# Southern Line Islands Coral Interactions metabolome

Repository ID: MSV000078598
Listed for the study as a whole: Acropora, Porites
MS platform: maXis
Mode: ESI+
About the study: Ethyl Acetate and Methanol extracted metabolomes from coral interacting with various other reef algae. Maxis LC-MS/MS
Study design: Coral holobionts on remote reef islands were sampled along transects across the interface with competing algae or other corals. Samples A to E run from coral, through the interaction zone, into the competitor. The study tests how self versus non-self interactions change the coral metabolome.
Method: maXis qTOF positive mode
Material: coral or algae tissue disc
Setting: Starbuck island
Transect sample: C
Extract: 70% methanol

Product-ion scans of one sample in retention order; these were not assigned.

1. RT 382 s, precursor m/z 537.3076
# major
537.306
# moderate
335.149,119.097
# minor
302.153,285.221,535.293,272.208,362.923,95.059,355.038,155.092,384.678,447.741,128.108,140.140,157.101,265.135,268.199

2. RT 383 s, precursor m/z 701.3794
# major
701.372
# moderate
437.193,268.135,438.190,698.465,529.080,643.280,310.169,455.086,271.070,259.122,520.272,405.265,529.231,562.296,342.236,523.906,223.129

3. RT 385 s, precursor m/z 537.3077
# major
353.161,535.303,335.145,279.091,317.140,296.879,237.966,271.270,433.952,173.137,274.940,323.158,162.115,258.276,165.129,279.038,480.739,534.832

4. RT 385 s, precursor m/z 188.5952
# major
156.079,129.064
# moderate
163.089,163.122,131.930,173.027,160.994,168.070,174.113,166.084,147.078,164.074,165.085,101.020,118.967,130.076,160.126,93.065

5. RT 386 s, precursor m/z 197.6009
# major
165.085
# moderate
174.972,156.082,138.072,52.984,147.073,172.096,121.053,130.053,150.081,160.131,97.064,156.152,163.013,177.086,171.069,188.114,123.010

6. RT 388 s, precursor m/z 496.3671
# major
184.074,496.365,236.148,237.155
# moderate
185.078,279.144,482.276,248.068,253.093,121.058,233.039,289.142,394.293,453.118,125.001,164.996,451.235,323.088

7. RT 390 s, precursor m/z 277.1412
# major
131.003
# moderate
224.132,186.931,235.128,198.925,238.082,127.038,159.005,261.129,123.043,147.032,189.109,131.065,203.024,158.078,191.024,250.135,119.900

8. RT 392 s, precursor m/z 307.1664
# major
136.932,167.112
# moderate
104.049,119.086,228.155,139.030,103.965,164.115,260.968,203.058,104.108,134.095,164.924,287.145,94.064,143.070,108.080,111.046

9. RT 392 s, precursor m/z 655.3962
# major
313.272
# moderate
314.275,390.297,388.278,239.236,163.062,391.203,225.179,135.085,347.146,537.301,156.067,194.223,386.084,394.301,265.177,389.224,332.170

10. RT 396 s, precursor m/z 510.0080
# major
242.283,337.278
# moderate
98.985,211.111,155.047,449.793,51.972,357.118,144.810,219.213,293.146,507.414,64.937,209.193,391.146,186.121,314.125,156.057

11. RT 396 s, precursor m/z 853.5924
# major
853.587
# moderate
807.994,695.344,333.194,611.319,462.290,698.613,198.022,811.038,545.373,575.398,233.170,355.893,467.250,393.085,454.246,175.133,177.141

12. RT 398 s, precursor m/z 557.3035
# major
313.277
# moderate
239.234,301.144,554.320,360.175,243.285,257.244,109.105,360.307,415.210,95.087,125.132,316.298,338.351,240.239,242.275,133.000,218.951

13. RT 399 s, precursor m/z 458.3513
# major
286.201,342.262
# moderate
230.138,174.079,231.141,458.351,343.266,287.201,398.328
# minor
331.204,288.202,419.256,172.135,158.120,135.083,146.126,234.101,135.007

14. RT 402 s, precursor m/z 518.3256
# major
236.147,184.074,504.366
# moderate
263.241,123.116,337.277,130.119,487.281,516.312,245.227,267.158,187.146,192.181,254.136,312.163,317.659,233.118,264.229

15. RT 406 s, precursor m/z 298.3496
# major
186.218,104.107
# moderate
210.964,158.191,184.075,136.930,228.965,162.948,231.977,273.237,198.966,147.080,109.098,119.082,136.010,163.046,123.085,143.005

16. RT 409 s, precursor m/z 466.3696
# major
168.079,466.366
# moderate
150.068,448.353,169.079
# minor
419.174,449.359,365.217,352.253,281.160,449.294,319.254,170.094,190.972,311.264,356.059,183.035,184.065

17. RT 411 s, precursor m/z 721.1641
# major
261.165,198.095,621.821,337.118,573.723,104.106,405.164,670.417,678.024,451.319,491.336,705.472,245.195,671.876,365.122,376.261,464.351,505.810

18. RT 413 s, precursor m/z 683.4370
# major
683.431
# moderate
609.107,508.221,530.597,267.051
# minor
361.286,371.259,349.278,236.155,364.213,193.090,229.196,515.308,131.076,494.513,371.201,261.113,427.095

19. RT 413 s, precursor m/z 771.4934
# major
771.485
# moderate
714.101,446.283,388.273,457.169,104.108,144.074,377.173,398.227,581.732,237.199,363.207,393.199,389.262,447.290,377.266,211.158,403.695

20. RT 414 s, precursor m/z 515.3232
# major
515.318
# minor
189.125,210.121,266.138,384.159,234.140,301.143,314.097,142.128,302.945,146.981,261.145,286.720,391.039,406.821,123.079,180.115,343.946

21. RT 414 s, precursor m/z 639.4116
# major
639.405
# minor
366.133,270.326,365.128,386.006,144.086,347.258,433.967,224.177,441.801,476.303,166.169,387.215,592.220,109.059,148.079,268.272,319.186

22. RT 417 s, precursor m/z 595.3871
# major
595.382
# minor
301.141,315.194,593.328,593.364,471.288,476.272,303.247,153.036,247.131,286.303,413.172,501.188,477.224,577.108,302.152,305.174,342.092

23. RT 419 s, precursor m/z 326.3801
# major
326.376
# moderate
186.222
# minor
188.083,187.221,200.111,274.080,171.014,295.211,195.039,324.319,107.052,133.062,229.106,293.794,125.096,272.931,157.053,245.105

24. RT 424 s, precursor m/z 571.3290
# major
301.141,293.174
# moderate
302.142,294.178
# minor
303.146,279.159,297.241,181.051,116.108,104.112,104.993,289.711,291.232,381.950,365.103,398.474,173.116,149.030

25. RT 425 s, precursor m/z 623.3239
# major
623.320,270.315,443.249,444.259
# moderate
620.437,265.006,339.219,406.339,341.307,133.069,283.018,113.099,365.133,390.658,171.064,213.118,271.322,286.141

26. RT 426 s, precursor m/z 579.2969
# major
301.142
# moderate
302.143,286.308,270.316,271.318,577.380,155.010,365.190,311.256,227.179,173.058,179.104,307.151
# minor
318.181,307.110,209.153,229.115,293.163

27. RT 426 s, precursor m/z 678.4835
# major
291.236,133.088,293.177,218.898,639.286,317.248,639.419,381.192,408.842,265.169,247.156,335.115,387.223
# moderate
175.096,292.231,676.542,247.203,163.071

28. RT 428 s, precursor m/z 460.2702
# major
230.118,400.261,288.122,401.256,208.134,123.118,349.148,281.888,156.077,424.832,166.965,169.006,215.090,393.183,113.059,342.269,348.147,194.137

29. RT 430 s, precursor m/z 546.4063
# major
461.268,133.085,488.279,341.306,277.173,207.995,232.037,277.103
# moderate
350.086,107.969,258.282,288.168,184.065,293.180,147.083,194.056,309.087,441.471

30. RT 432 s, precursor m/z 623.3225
# major
341.308,623.318,283.018
# moderate
444.263,443.256,620.447,342.315,356.190,349.176,346.268,293.172,461.267,137.063,270.313,422.190,620.254,381.285,412.206

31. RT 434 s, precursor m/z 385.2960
# major
385.291
# moderate
109.066
# minor
136.932,181.050,230.207,172.135,339.223,157.106,203.010,133.069,237.147,118.920,133.105,185.117,230.116,201.126,170.923,206.053

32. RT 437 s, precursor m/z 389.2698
# major
136.931,149.023,210.962,293.167,154.946,123.121,192.961,319.225,341.165
# moderate
325.242,156.092,312.360,180.053,107.089,121.029,169.011,197.015,201.033

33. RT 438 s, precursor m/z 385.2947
# major
385.290
# moderate
136.932,153.054,181.049,197.011,154.060,294.989,192.952,293.010,197.048,179.973,371.263,189.043,141.022,153.085,180.171,218.972,109.063

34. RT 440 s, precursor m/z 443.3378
# major
443.334
# moderate
165.090,181.120
# minor
325.235,179.109,189.059,218.098,297.199,408.002,163.069,333.183,264.122,219.098,227.035,231.171,355.247,376.238,182.113

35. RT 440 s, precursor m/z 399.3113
# major
399.306
# moderate
311.296,366.400
# minor
312.295,211.057,149.049,107.050,104.107,297.019,137.063,177.090,287.189,91.063,114.092,164.079,284.326,109.061,110.109

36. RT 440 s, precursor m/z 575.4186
# major
575.413,374.226
# moderate
372.226,373.227,375.223,573.334
# minor
392.229,491.247,303.202,448.297,544.247,219.134,277.143,470.226,137.976,496.316,511.301,150.132

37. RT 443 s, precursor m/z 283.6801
# major
226.933,104.118,109.082,270.978,225.159,255.005,177.080,135.120,136.933,184.070,238.110,245.039,156.984,176.983,253.147,256.113,124.880,161.113

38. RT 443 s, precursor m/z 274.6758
# major
104.107,118.920,112.989,210.967,154.944,184.077,162.952,180.957,136.929,273.164,236.984
# moderate
149.032,228.977,141.032,138.957,220.066,217.097,185.077

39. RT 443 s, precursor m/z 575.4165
# major
575.413,372.226
# moderate
374.225,373.231,390.229
# minor
573.356,375.229,349.183,293.163,372.349,461.281,474.307,155.015,449.503,161.996,519.290,154.084,289.237

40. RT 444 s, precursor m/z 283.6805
# major
184.072,281.103,230.975,162.947,121.102,180.962,166.095,209.202,236.788,104.108,159.196,254.993,99.118,226.017,185.131,192.954,200.041,136.931

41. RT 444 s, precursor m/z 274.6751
# major
112.990,184.075,104.108,210.968,258.040
# moderate
273.166,136.931,162.951,155.114,167.044,180.956,267.113,119.082,201.052,209.095,151.075,159.080,191.071

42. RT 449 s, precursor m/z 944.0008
# major
944.009,806.154,388.230,326.392
# moderate
280.246,533.383,734.984,390.304,253.083,567.362,276.189,566.822,602.801,293.245,416.277,793.444,848.010,448.267

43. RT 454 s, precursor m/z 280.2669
# major
149.018,150.099
# moderate
107.092,147.116,195.086,217.109,167.017,229.073,150.028,170.955,182.097,105.068,263.165,136.984,232.159,165.045,195.172,176.924

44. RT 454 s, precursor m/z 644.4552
# major
644.456,587.355
# moderate
302.191,277.143,365.304,518.508,302.272,293.180,515.625,237.101,523.528,605.727,277.113,546.322,253.144,323.117,642.403,287.827

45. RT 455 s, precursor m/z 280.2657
# major
150.090,149.025,109.102,171.090
# moderate
211.121,109.992,118.924,111.085,141.022,269.137,105.068,161.027,251.118,136.935,224.123,232.001,162.130,97.107

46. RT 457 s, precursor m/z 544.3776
# major
485.300
# moderate
486.292,302.210,379.211,395.485,195.810,519.011,138.067,541.322,119.088,484.330,104.118,191.060,208.055,223.132,429.286,247.206,292.155

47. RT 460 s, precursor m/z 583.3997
# major
583.394
# moderate
303.216
# minor
265.191,495.288,580.399,287.162,431.752,302.208,244.155,581.417,431.276,186.123,217.146,520.953,153.051,269.107,355.210,115.074

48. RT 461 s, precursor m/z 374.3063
# major
125.067,173.116,229.052,233.015,258.050,292.894,176.106,241.983,149.061,185.037,141.089,159.129,113.036,212.067,359.190,133.080,153.021,98.978

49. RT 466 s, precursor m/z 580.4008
# major
580.394
# moderate
174.111,186.124,302.210,404.023,394.178,311.257,117.086,397.755,315.131,389.254,540.726,338.182,369.213,473.353,291.189,353.236,439.257

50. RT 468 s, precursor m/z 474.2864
# major
474.280,362.153,202.122,238.143,174.123
# moderate
414.262,175.113,302.139,185.079,354.241,220.133,280.159,251.124,415.265,139.044,471.334,232.103,174.155

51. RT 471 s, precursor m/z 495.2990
# major
185.083
# moderate
493.290,434.286,493.335,167.070,479.217,435.283,334.889,94.097,203.067,408.195,163.145,165.057,323.153,381.145,189.056,104.105,181.088

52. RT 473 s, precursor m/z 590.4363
# major
588.350,175.132
# moderate
233.174,117.092,195.152,421.245,534.399,135.087,247.219,137.108,156.814,210.121,419.271,115.082,425.796,191.103,333.229,368.269

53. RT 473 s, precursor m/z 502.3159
# major
502.311,203.177,290.148,249.161,117.025,165.088,94.987,113.002,197.014,93.082,124.087,249.188,290.219,438.235,257.219,424.298,260.129,363.294

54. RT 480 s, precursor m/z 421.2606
# major
153.055,421.257
# moderate
309.132,171.144,310.136,419.278,419.318,221.195,126.037,401.291,343.204,359.235,267.161,311.127,361.211,109.068
# minor
137.098,263.033

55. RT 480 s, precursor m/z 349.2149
# major
335.152,95.086,203.142
# moderate
347.186,291.163,137.096,220.177,175.154,193.048,258.997,97.099,244.133,163.107,219.201,272.132,345.202,271.132,223.022

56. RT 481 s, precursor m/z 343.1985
# major
343.194
# moderate
183.033,175.046,173.131,131.086,207.028,95.084,248.096,119.017,148.125,134.976,173.095,137.026,281.106,213.182,241.123,105.070,163.104

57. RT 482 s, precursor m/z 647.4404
# major
343.195
# moderate
361.207,344.196,327.220
# minor
348.191,362.207,421.259,328.218,345.194,327.196,645.386,347.185,645.250,645.440,258.296,323.181,149.139,433.267

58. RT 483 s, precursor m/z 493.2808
# major
183.065
# moderate
165.055,293.183,493.278,137.063,381.157,433.257,434.264,491.325,321.132,490.364,251.133,161.128,406.909,491.418,184.065,163.109,205.083

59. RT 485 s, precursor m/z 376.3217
# major
376.317,343.198
# moderate
163.104,183.038,309.174,164.105,251.301,128.059,155.104,133.102,249.160,151.114,109.106,179.066,361.207,205.117,358.142,185.087

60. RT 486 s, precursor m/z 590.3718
# major
590.366
# moderate
280.152,588.350,205.083,235.131,376.310,337.198,421.248,530.339,533.300,587.358,279.119,203.055,241.111,286.314,223.097,224.096,409.265

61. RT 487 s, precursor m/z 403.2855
# major
171.137,401.308
# moderate
385.269,179.138,150.025,149.022,343.193,155.063,202.087,133.103,291.095,247.091,317.198,319.188,231.138,269.914,153.050,173.061

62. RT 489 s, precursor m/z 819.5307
# major
421.255
# moderate
422.259
# minor
423.268,418.298,680.414,367.186,421.329,508.351,387.231,478.259,489.298,500.813,220.929,732.557,277.153,817.365,424.267,816.529

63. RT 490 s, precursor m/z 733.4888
# major
421.256
# moderate
423.267,422.257
# minor
376.318,418.293,171.059,417.683,403.277,343.230,338.168,500.310,417.367,418.187,151.075,319.282,363.171,419.288,421.831

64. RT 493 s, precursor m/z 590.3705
# major
590.363,530.343
# moderate
223.097,280.154,588.345,234.151,531.352,534.317,588.465,283.119,277.180,260.128,262.138,534.351,436.259,182.094,335.220,376.333

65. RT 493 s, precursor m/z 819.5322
# major
421.256
# moderate
422.255
# minor
423.261,419.301,507.299,438.236,424.285,553.258,419.241,418.334,555.188,240.756,294.176,171.065,409.152,425.817,458.843,222.140

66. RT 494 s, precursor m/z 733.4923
# major
421.256
# moderate
422.261,418.293
# minor
419.295,335.218,731.531,422.035,423.266,336.224,199.144,346.183,377.324,213.228,153.056,171.921,731.470,210.104,500.297

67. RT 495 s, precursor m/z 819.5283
# major
421.255
# moderate
422.261,505.325,504.329,422.290,506.328,184.076,817.519
# minor
173.095,405.245,438.932,186.126,253.077,534.860,418.285,440.760,669.118,332.323

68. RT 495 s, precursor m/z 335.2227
# major
168.029
# moderate
224.089,95.088,335.219,224.129,223.098,201.010,123.076,135.122,145.105,164.981,97.070,225.134,226.130,300.233,132.012,301.067,333.172

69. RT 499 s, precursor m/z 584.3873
# major
584.385,521.398,421.253
# moderate
409.282,336.245,497.354,581.318,582.384,354.130,249.150,526.309,123.043,352.320,280.213,522.394,101.042,281.143,266.212

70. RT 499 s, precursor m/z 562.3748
# major
562.368,559.421,559.133,317.188,188.108,560.127,177.109,560.351
# moderate
559.376,560.429,298.132,263.162,137.103,166.094,442.374,560.398,144.081,151.144

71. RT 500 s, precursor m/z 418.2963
# major
418.293,306.164
# moderate
304.150,309.133,106.853,146.976,359.178,109.028,215.145,310.130
# minor
144.050,263.181,314.206,376.106,225.039,331.177,361.235,281.236

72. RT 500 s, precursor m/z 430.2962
# major
430.293,318.169
# moderate
428.335,427.341,167.024,183.011,248.177,363.211,331.220,158.965,232.134,365.327,263.172,317.237,305.194,373.313,99.082,126.026

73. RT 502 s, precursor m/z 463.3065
# major
463.301
# moderate
351.181,95.088,461.355,359.258,147.116,205.088,401.284,405.296,123.116,151.107,221.109,178.994,197.021,123.083,127.070,233.115,403.331

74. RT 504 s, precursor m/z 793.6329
# major
250.175,221.174
# moderate
266.169,408.308,406.285,220.164,362.303,407.304,180.099,251.184,184.076,236.163
# minor
364.316,264.162,409.309,136.075,496.254,539.352
